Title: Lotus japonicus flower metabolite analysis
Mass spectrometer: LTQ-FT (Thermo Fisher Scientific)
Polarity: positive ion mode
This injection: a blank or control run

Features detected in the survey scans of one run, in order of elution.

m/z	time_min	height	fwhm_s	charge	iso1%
224.187	37.92	1.2e5	3	-	-
240.182	37.92	9.9e4	3	-	-
250.209	37.94	1.7e4	3	-	-
296.270	37.95	1.3e4	3	-	-
266.228	37.96	4.2e3	52	-	-
388.254	38.10	7.0e3	20	-	-
239.150	38.14	1.6e4	3	-	-
324.207	38.14	6.5e3	4	-	-
328.224	38.16	5.6e4	2	-	-
250.208	38.28	1.8e4	3	-	-
241.184	38.28	1.5e4	4	-	-
294.128	38.30	3.6e5	2	-	-
437.346	38.30	4.8e3	79	-	-
240.180	38.32	9.1e4	3	-	-
250.209	38.35	1.8e4	3	-	-
271.189	38.39	2.2e4	3	-	-
416.286	38.44	8.8e3	44	-	-
296.271	38.44	4.6e3	7	-	-
256.177	38.52	3.8e4	3	-	-
241.185	38.54	1.1e4	3	-	-
285.209	38.64	2.2e4	3	-	-
239.149	38.64	1.4e4	3	-	-
432.281	38.67	4.4e3	7	-	-
388.254	38.75	8.5e3	24	-	-
239.149	38.80	1.4e4	3	-	-
324.209	38.80	9.4e3	3	-	-
294.259	38.86	2.0e4	890	-	-
250.209	38.87	1.7e4	3	-	-
271.190	38.94	2.8e4	3	-	-
296.271	38.96	4.0e3	12	-	-
323.298	38.97	4.6e3	4	-	-
324.206	38.99	6.0e3	4	-	-
283.176	39.01	5.5e3	3	-	-
301.205	39.01	4.6e3	3	-	-
240.181	39.07	8.7e4	3	-	-
271.187	39.16	2.1e4	3	-	-
388.253	39.21	1.3e4	4	-	-
266.228	39.21	4.1e3	35	-	-
306.264	39.26	5.4e3	17	-	-
239.151	39.28	1.2e4	3	-	-
207.159	39.31	5.2e4	3	-	-
373.263	39.35	5.3e3	23	-	-
240.181	39.36	8.3e4	3	-	-
437.346	39.37	5.0e3	67	-	-
271.187	39.45	2.3e4	3	-	-
322.295	39.50	1.5e4	380	1	21
432.280	39.60	4.2e3	5	-	-
306.264	39.65	6.1e3	9	-	-
241.185	39.74	1.3e4	3	-	-
240.181	39.87	9.0e4	3	-	-
241.184	39.92	9.1e3	2	-	-
224.186	39.96	8.8e4	3	-	-
241.184	40.01	1.2e4	4	-	-
239.149	40.08	1.2e4	3	-	-
373.263	40.09	5.6e3	19	-	-
250.208	40.11	1.6e4	3	-	-
294.259	40.18	2.1e4	121	-	-
296.272	40.27	1.2e4	3	-	-
271.196	40.32	2.7e4	3	-	-
224.184	40.33	9.6e4	3	-	-
266.228	40.39	5.7e3	26	-	-
345.232	40.45	5.0e3	8	-	-
296.272	40.48	8.7e3	4	-	-
241.186	40.50	1.0e4	4	-	-
432.278	40.58	5.6e3	3	-	-
240.181	40.77	7.9e4	3	-	-
328.224	40.77	4.9e4	3	-	-
306.264	40.83	4.8e3	4	-	-
207.158	40.85	4.0e4	3	-	-
373.264	40.87	5.4e3	4	-	-
610.185	40.95	5.0e3	81	-	-
239.148	40.99	1.3e4	3	-	-
271.187	41.03	2.5e4	3	-	-
301.205	41.03	5.0e3	5	-	-
239.151	41.05	1.9e4	3	-	-
250.209	41.10	1.6e4	3	-	-
266.228	41.12	4.9e3	28	-	-
239.148	41.13	1.7e4	3	-	-
295.262	41.15	4.2e3	7	-	-
241.185	41.18	9.4e3	2	-	-
207.160	41.23	4.2e4	3	-	-
240.181	41.26	8.8e4	3	-	-
256.174	41.26	3.3e4	3	-	-
437.346	41.38	4.9e3	69	-	-
306.265	41.43	7.4e3	4	-	-
224.185	41.63	2.5e4	13	-	-
256.176	41.73	3.4e4	3	-	-
437.347	41.80	4.5e3	7	-	-
253.220	41.85	4.5e4	28	-	-
225.187	41.89	6.4e4	3	-	-
252.217	41.93	2.9e5	32	-	-
224.185	41.93	7.3e4	21	-	-
280.248	41.93	3.2e4	34	-	-
229.141	41.93	7.4e3	13	-	-
281.252	41.95	5.8e3	16	-	-
432.281	41.99	5.5e3	3	-	-
336.311	42.00	4.6e3	5	-	-
329.236	42.08	9.3e3	6	-	-
250.209	42.10	5.7e3	12	-	-
240.181	42.13	7.9e4	3	-	-
416.285	42.14	9.5e3	15	-	-
224.186	42.15	3.5e4	22	-	-
225.187	42.20	3.7e4	3	-	-
207.160	42.23	8.7e4	3	-	-
266.228	42.25	4.5e3	10	-	-
391.284	42.35	1.0e4	193	-	-
329.235	42.36	1.4e4	3	-	-
285.208	42.40	1.9e4	3	-	-
306.263	42.55	7.4e3	7	-	-
373.262	42.57	5.6e3	3	-	-
207.159	42.67	6.5e4	3	-	-
283.173	42.67	1.1e4	2	-	-
240.180	42.70	8.1e4	3	-	-
432.280	42.72	4.6e3	6	-	-
296.271	42.82	4.6e3	14	-	-
249.206	42.85	3.8e4	262	-	-
250.210	42.87	1.6e4	3	-	-
306.265	42.87	7.8e3	4	-	-
240.180	42.88	7.6e4	3	-	-
271.188	43.01	2.6e4	3	-	-
436.342	43.18	1.3e4	415	-	-
239.147	43.19	1.5e4	3	-	-
437.346	43.25	4.0e3	20	-	-
296.271	43.36	4.0e3	12	-	-
250.210	43.38	1.7e4	3	-	-
610.185	43.38	5.4e3	69	-	-
239.150	43.44	1.8e4	4	-	-
266.228	43.46	4.9e3	51	-	-
296.271	43.54	1.2e4	3	-	-
296.271	43.78	1.2e4	3	-	-
224.183	43.80	1.2e5	3	-	-
1034.557	43.83	9.9e3	7	-	-
301.204	43.88	7.0e3	4	-	-
306.263	43.90	6.1e3	7	-	-
252.214	43.93	1.2e5	3	-	-
283.174	44.00	8.7e3	3	-	-
239.147	44.07	1.7e4	3	-	-
224.186	44.10	1.3e5	3	-	-
207.160	44.10	5.3e4	3	-	-
250.209	44.13	2.0e4	3	-	-
240.179	44.19	7.8e4	3	-	-
266.228	44.31	4.2e3	58	-	-
296.271	44.40	1.0e4	3	-	-
610.185	44.43	4.9e3	63	-	-
240.180	44.46	8.3e4	3	-	-
207.158	44.48	5.7e4	3	-	-
432.282	44.54	4.6e3	11	-	-
207.159	44.77	5.4e4	3	-	-
250.209	44.77	1.8e4	3	-	-
240.180	44.80	8.5e4	4	-	-
296.271	44.80	4.5e3	5	-	-
224.184	44.88	1.3e5	3	-	-
329.235	44.88	1.2e4	3	-	-
437.345	44.96	4.2e3	5	-	-
392.288	45.01	4.2e3	9	-	-
224.186	45.02	1.3e5	3	-	-
388.255	45.02	1.5e4	7	-	-
283.175	45.19	5.3e3	4	-	-
296.272	45.21	7.9e3	6	-	-
224.186	45.41	1.3e5	3	-	-
610.185	45.44	5.6e3	131	-	-
239.149	45.47	4.3e3	15	-	-
271.189	45.56	2.8e4	3	-	-
250.210	45.69	1.9e4	3	-	-
391.284	45.72	9.9e3	53	-	-
266.228	45.74	4.6e3	60	-	-
240.181	45.75	8.8e4	3	-	-
306.264	45.78	6.9e3	5	-	-
324.208	45.80	7.7e3	4	-	-
207.159	45.84	8.1e3	6	-	-
296.272	45.90	9.7e3	3	-	-
329.237	45.95	1.3e4	4	-	-
301.205	45.95	5.4e3	3	-	-
416.286	45.97	5.8e3	19	-	-
256.175	45.99	3.4e4	3	-	-
306.264	46.01	6.5e3	12	-	-
285.210	46.04	2.1e4	3	-	-
224.185	46.06	1.7e4	8	-	-
241.183	46.15	1.1e4	4	-	-
207.157	46.21	6.0e4	3	-	-
239.149	46.23	4.5e3	3	-	-
296.271	46.42	1.3e4	3	-	-
241.184	46.44	1.0e4	4	-	-
240.179	46.53	1.0e5	3	-	-
266.228	46.59	4.9e3	63	-	-
432.281	46.71	5.6e3	5	-	-
306.263	46.77	9.6e3	2	-	-
224.184	46.98	1.2e5	3	-	-
239.147	47.03	1.7e4	3	-	-
306.262	47.03	6.2e3	3	-	-
329.236	47.08	8.9e3	14	-	-
391.284	47.15	1.0e4	220	-	-
432.280	47.18	4.1e3	11	-	-
256.176	47.23	3.4e4	3	-	-
295.262	47.32	4.3e3	26	-	-
241.182	47.39	1.2e4	5	-	-
207.160	47.40	4.5e4	3	-	-
271.187	47.42	3.3e4	3	-	-
306.263	47.42	7.1e3	2	-	-
239.150	47.44	1.7e4	4	-	-
